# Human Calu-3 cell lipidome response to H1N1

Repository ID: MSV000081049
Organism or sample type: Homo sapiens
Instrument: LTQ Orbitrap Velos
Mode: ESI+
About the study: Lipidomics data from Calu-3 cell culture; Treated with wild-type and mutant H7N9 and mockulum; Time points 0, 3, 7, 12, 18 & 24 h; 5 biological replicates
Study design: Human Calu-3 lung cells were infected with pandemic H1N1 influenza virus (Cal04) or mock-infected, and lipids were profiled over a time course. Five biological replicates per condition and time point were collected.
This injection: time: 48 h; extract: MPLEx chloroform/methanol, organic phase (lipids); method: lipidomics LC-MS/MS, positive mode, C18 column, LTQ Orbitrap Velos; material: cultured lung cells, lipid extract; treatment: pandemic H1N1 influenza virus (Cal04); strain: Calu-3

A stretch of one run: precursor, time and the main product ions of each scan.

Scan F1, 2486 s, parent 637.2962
mass_to_charge <- c(393.081, 525.172, 581.234, 637.295)
relInt <- c(74, 246, 999, 274)

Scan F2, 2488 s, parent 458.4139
mass_to_charge <- c(156.136, 174.146, 325.305, 440.403, 458.413)
relInt <- c(63, 368, 999, 49, 996)

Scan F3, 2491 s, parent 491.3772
mass_to_charge <- c(357.298, 379.353, 417.108, 431.327, 432.655, 433.399, 473.322, 474.323, 482.744, 485.019)
relInt <- c(188, 95, 89, 447, 103, 99, 999, 394, 465, 184)

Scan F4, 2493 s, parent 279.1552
mass_to_charge <- c(149.023, 167.081, 203.205, 204.985, 218.793, 220.985, 223.172, 243.221, 261.172, 262.262)
relInt <- c(232, 174, 66, 999, 58, 117, 72, 104, 179, 85)

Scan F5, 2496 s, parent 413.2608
mass_to_charge <- c(129.068, 255.112, 269.212, 273.174, 301.160, 313.224, 353.314, 355.090, 394.667, 395.399)
relInt <- c(171, 340, 467, 227, 704, 191, 192, 168, 198, 999)

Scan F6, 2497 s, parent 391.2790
mass_to_charge <- c(71.080, 113.074, 148.954, 166.973, 251.044, 261.026, 279.114, 373.295)
relInt <- c(66, 248, 762, 171, 23, 243, 999, 61)

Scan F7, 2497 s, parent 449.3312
mass_to_charge <- c(165.197, 260.987, 288.927, 318.852, 358.828, 358.890, 360.286, 360.892, 409.781, 419.779)
relInt <- c(135, 187, 139, 302, 148, 420, 153, 368, 999, 235)

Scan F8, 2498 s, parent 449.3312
mass_to_charge <- c(349.367, 376.191, 389.034, 391.320, 393.180, 405.088, 431.252, 432.263, 433.184, 440.301)
relInt <- c(112, 102, 140, 106, 305, 127, 999, 162, 108, 148)

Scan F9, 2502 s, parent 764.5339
mass_to_charge <- c(184.113, 578.693, 579.637, 623.593, 680.204, 705.572, 721.468, 728.903, 746.520, 747.525)
relInt <- c(487, 225, 426, 652, 156, 178, 135, 187, 999, 229)

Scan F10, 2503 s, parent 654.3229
mass_to_charge <- c(448.301, 492.475, 497.466, 567.488, 569.407, 598.367, 622.676, 636.465, 637.459, 648.284)
relInt <- c(115, 57, 61, 56, 92, 68, 60, 161, 999, 59)

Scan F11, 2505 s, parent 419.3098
mass_to_charge <- c(127.042, 141.134, 148.974, 261.223, 275.078, 289.171, 293.124, 401.272, 402.316)
relInt <- c(341, 22, 205, 33, 999, 49, 193, 36, 21)

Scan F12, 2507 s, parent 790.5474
mass_to_charge <- c(183.978, 435.274, 463.338, 481.238, 605.675, 649.847, 731.615, 747.417, 772.915, 773.766)
relInt <- c(127, 710, 999, 169, 699, 165, 383, 128, 254, 209)

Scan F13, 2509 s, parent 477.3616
mass_to_charge <- c(123.097, 283.228, 339.368, 353.270, 370.925, 417.207, 441.239, 459.448, 460.313, 465.340)
relInt <- c(80, 110, 127, 75, 211, 241, 154, 999, 990, 97)

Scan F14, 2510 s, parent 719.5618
mass_to_charge <- c(184.040, 463.449, 468.344, 578.551, 629.331, 634.265, 646.469, 684.439, 701.562, 702.511)
relInt <- c(879, 78, 57, 29, 36, 42, 57, 35, 999, 377)

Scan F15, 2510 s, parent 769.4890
mass_to_charge <- c(120.964, 184.070, 185.073, 195.000, 311.253, 333.235, 339.284, 361.265, 431.210, 459.241)
relInt <- c(632, 279, 36, 101, 972, 138, 999, 115, 765, 741)

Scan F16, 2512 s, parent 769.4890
mass_to_charge <- c(311.285, 333.293, 339.305, 361.321, 431.223, 459.262, 710.629, 751.544)
relInt <- c(44, 30, 47, 32, 827, 999, 104, 155)

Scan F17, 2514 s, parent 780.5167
mass_to_charge <- c(146.979, 184.070, 186.075, 562.243, 575.486, 597.476, 720.385, 721.464, 752.404, 780.518)
relInt <- c(175, 999, 41, 80, 42, 398, 58, 166, 43, 42)

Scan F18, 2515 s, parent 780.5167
mass_to_charge <- c(184.096, 562.419, 682.610, 720.643, 721.538, 722.461, 724.450, 737.634, 762.683, 763.453)
relInt <- c(152, 93, 60, 143, 999, 83, 89, 40, 65, 54)

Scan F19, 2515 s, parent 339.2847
mass_to_charge <- c(95.084, 97.100, 109.100, 111.115, 121.099, 123.115, 135.115, 149.130, 265.248, 339.284)
relInt <- c(186, 139, 144, 74, 118, 65, 120, 78, 65, 999)

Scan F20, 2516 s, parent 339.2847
mass_to_charge <- c(109.119, 135.087, 151.150, 247.269, 249.145, 265.276, 267.172, 304.289, 321.205, 322.323)
relInt <- c(94, 103, 118, 342, 99, 655, 999, 215, 647, 618)

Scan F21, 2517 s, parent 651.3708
mass_to_charge <- c(147.078, 159.078, 177.088, 184.070, 251.042, 307.105, 311.289, 363.166, 419.228, 651.370)
relInt <- c(153, 304, 41, 119, 65, 399, 79, 999, 136, 158)

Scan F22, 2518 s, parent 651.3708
mass_to_charge <- c(159.039, 296.263, 307.117, 311.313, 363.124, 419.186, 475.330, 595.352, 633.523)
relInt <- c(49, 34, 71, 61, 999, 821, 187, 59, 25)

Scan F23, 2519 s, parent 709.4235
mass_to_charge <- c(184.008, 585.685, 611.548, 623.499, 636.573, 649.418, 691.381, 692.435, 695.075, 709.427)
relInt <- c(862, 209, 427, 223, 234, 306, 999, 894, 226, 833)

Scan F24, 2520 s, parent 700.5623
mass_to_charge <- c(183.964, 520.471, 538.585, 615.253, 616.178, 665.522, 682.563, 683.473, 688.939)
relInt <- c(66, 159, 137, 21, 26, 29, 999, 70, 24)

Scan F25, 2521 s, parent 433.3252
mass_to_charge <- c(98.983, 149.021, 208.950, 210.946, 212.942, 244.991, 320.913, 433.328)
relInt <- c(999, 278, 122, 140, 23, 22, 26, 21)

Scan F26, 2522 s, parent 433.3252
mass_to_charge <- c(127.135, 141.155, 210.959, 275.116, 289.238, 293.189, 307.234, 318.899, 320.892, 322.919)
relInt <- c(218, 194, 93, 286, 265, 244, 143, 143, 999, 844)

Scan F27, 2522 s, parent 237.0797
mass_to_charge <- c(116.966, 134.977, 152.987, 195.033, 237.080)
relInt <- c(791, 101, 27, 999, 69)

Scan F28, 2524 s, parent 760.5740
mass_to_charge <- c(184.001, 184.976, 496.422, 503.347, 505.149, 522.417, 575.600, 619.650, 742.582, 743.392)
relInt <- c(999, 40, 46, 40, 58, 67, 78, 226, 671, 64)

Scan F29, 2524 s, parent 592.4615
mass_to_charge <- c(104.106, 124.998, 184.070, 592.460)
relInt <- c(999, 35, 185, 433)

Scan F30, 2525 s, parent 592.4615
mass_to_charge <- c(451.363, 505.446, 531.337, 532.712, 534.384, 557.088, 574.411, 575.351, 576.327, 583.955)
relInt <- c(128, 118, 209, 134, 174, 118, 559, 999, 148, 613)

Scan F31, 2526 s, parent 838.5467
mass_to_charge <- c(620.482, 653.706, 655.496, 745.497, 751.708, 758.500, 779.721, 782.638, 790.655, 820.686)
relInt <- c(890, 608, 442, 357, 434, 986, 942, 999, 452, 736)

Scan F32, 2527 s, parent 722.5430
mass_to_charge <- c(133.084, 184.070, 185.074, 186.074, 504.165, 560.492, 722.542)
relInt <- c(7, 116, 16, 5, 11, 5, 999)

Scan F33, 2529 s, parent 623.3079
mass_to_charge <- c(184.070, 185.074, 272.204, 280.114, 336.176, 337.177, 337.268, 510.180, 511.182, 623.306)
relInt <- c(242, 57, 65, 55, 65, 62, 95, 73, 158, 999)

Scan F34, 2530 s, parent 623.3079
mass_to_charge <- c(335.242, 336.263, 337.262, 339.306, 435.192, 510.334, 511.289, 566.297, 567.285, 605.359)
relInt <- c(127, 125, 879, 281, 129, 180, 109, 309, 999, 236)

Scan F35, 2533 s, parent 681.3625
mass_to_charge <- c(183.945, 487.034, 537.941, 583.490, 621.325, 623.471, 627.181, 644.980, 662.901, 663.711)
relInt <- c(860, 556, 290, 438, 403, 529, 700, 517, 689, 999)

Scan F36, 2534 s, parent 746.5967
mass_to_charge <- c(183.964, 364.343, 383.360, 547.505, 561.389, 573.729, 605.587, 648.660, 728.665, 729.514)
relInt <- c(999, 97, 56, 80, 57, 33, 215, 26, 191, 77)

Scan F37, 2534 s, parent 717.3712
mass_to_charge <- c(161.094, 163.109, 177.088, 179.104, 184.070, 217.155, 219.171, 220.093, 263.099, 482.188)
relInt <- c(34, 105, 66, 65, 185, 169, 999, 34, 25, 22)

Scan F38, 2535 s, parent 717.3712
mass_to_charge <- c(179.131, 217.189, 219.168, 482.239, 503.419, 522.380, 644.343, 698.465, 699.541, 700.450)
relInt <- c(224, 780, 362, 999, 191, 256, 631, 203, 368, 358)

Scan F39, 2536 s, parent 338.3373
mass_to_charge <- c(149.171, 184.076, 226.177, 254.197, 268.190, 278.145, 282.309, 303.212, 320.234, 321.276)
relInt <- c(43, 46, 40, 44, 49, 46, 42, 565, 126, 999)

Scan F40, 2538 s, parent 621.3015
mass_to_charge <- c(215.065, 241.156, 271.165, 279.099, 335.130, 433.146, 453.168, 509.203, 565.244, 621.305)
relInt <- c(35, 71, 138, 36, 156, 165, 55, 391, 999, 751)

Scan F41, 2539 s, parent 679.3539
mass_to_charge <- c(184.061, 444.322, 589.299, 594.124, 605.549, 623.605, 630.097, 660.600, 661.391, 662.545)
relInt <- c(129, 126, 80, 103, 130, 200, 87, 225, 569, 999)

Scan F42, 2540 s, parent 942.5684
mass_to_charge <- c(586.314, 822.558, 824.530, 854.930, 857.649, 859.502, 884.377, 906.437, 924.563, 925.785)
relInt <- c(417, 338, 372, 260, 334, 303, 381, 545, 999, 280)

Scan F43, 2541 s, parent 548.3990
mass_to_charge <- c(155.008, 376.388, 394.398, 474.363, 530.389, 548.398)
relInt <- c(60, 999, 440, 143, 171, 156)

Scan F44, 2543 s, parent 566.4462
mass_to_charge <- c(371.080, 372.243, 488.516, 505.327, 506.304, 509.239, 510.188, 523.252, 548.510, 549.391)
relInt <- c(164, 261, 142, 629, 401, 162, 999, 307, 927, 593)

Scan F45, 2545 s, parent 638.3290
mass_to_charge <- c(283.258, 337.018, 338.021, 393.080, 394.083, 470.110, 525.170, 526.175, 581.233, 582.236)
relInt <- c(28, 47, 25, 86, 81, 28, 94, 365, 111, 999)

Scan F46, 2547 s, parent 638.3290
mass_to_charge <- c(313.373, 581.254, 582.324, 583.181, 620.911, 621.657)
relInt <- c(20, 179, 999, 35, 97, 173)

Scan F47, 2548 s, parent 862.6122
mass_to_charge <- c(207.958, 522.450, 524.312, 677.569, 775.604, 777.703, 801.439, 802.371, 844.689, 848.942)
relInt <- c(66, 97, 87, 156, 574, 149, 76, 81, 999, 97)

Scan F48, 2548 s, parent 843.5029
mass_to_charge <- c(120.964, 184.070, 195.000, 339.284, 361.265, 385.268, 407.249, 459.241, 487.214, 505.224)
relInt <- c(609, 132, 101, 999, 114, 704, 972, 541, 41, 858)

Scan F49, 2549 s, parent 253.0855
mass_to_charge <- c(108.925, 116.966, 126.935, 132.961, 150.954, 168.981, 192.999, 195.033, 229.920, 239.915)
relInt <- c(658, 546, 129, 246, 147, 999, 158, 425, 623, 122)

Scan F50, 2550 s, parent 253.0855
mass_to_charge <- c(59.086, 169.056, 175.095, 177.042, 192.911, 194.977, 207.146, 210.932, 217.144, 235.134)
relInt <- c(227, 55, 56, 47, 393, 999, 53, 596, 74, 766)

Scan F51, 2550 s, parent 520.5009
mass_to_charge <- c(252.265, 256.260, 264.264, 282.275, 464.273)
relInt <- c(133, 22, 999, 166, 54)

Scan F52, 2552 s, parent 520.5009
mass_to_charge <- c(264.245, 282.289, 461.267, 462.269, 463.338, 464.380, 490.555, 502.511, 503.330, 504.261)
relInt <- c(906, 131, 38, 56, 54, 181, 108, 999, 550, 56)

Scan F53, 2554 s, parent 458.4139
mass_to_charge <- c(98.095, 116.105, 156.136, 174.146, 325.305, 440.403, 458.413)
relInt <- c(30, 22, 152, 999, 530, 51, 936)

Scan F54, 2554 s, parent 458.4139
mass_to_charge <- c(156.141, 174.119, 325.329, 440.452)
relInt <- c(56, 507, 999, 110)

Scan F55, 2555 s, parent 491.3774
mass_to_charge <- c(415.312, 418.397, 431.302, 433.076, 445.420, 455.384, 456.349, 473.409, 474.408, 483.181)
relInt <- c(89, 125, 197, 180, 101, 107, 101, 999, 270, 131)

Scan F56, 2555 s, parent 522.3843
mass_to_charge <- c(155.008, 265.269, 350.373, 368.383, 448.348, 504.373, 522.383)
relInt <- c(44, 25, 999, 416, 121, 187, 193)

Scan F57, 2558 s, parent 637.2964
mass_to_charge <- c(147.115, 184.070, 239.043, 337.018, 393.080, 469.110, 525.171, 581.233, 637.294)
relInt <- c(37, 57, 28, 188, 315, 90, 543, 999, 106)

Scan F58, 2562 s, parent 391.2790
mass_to_charge <- c(71.102, 113.048, 148.990, 167.023, 251.088, 261.026, 277.842, 279.113, 373.353)
relInt <- c(82, 294, 880, 154, 32, 260, 29, 999, 51)

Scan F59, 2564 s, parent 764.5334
mass_to_charge <- c(184.052, 579.629, 623.524, 704.601, 705.424, 706.708, 729.593, 746.488, 747.545, 764.525)
relInt <- c(188, 301, 999, 105, 80, 85, 65, 627, 240, 330)

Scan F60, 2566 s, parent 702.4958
mass_to_charge <- c(183.975, 306.176, 339.282, 364.272, 484.208, 503.288, 524.266, 643.396, 684.539, 685.521)
relInt <- c(999, 130, 92, 193, 516, 97, 174, 70, 156, 179)
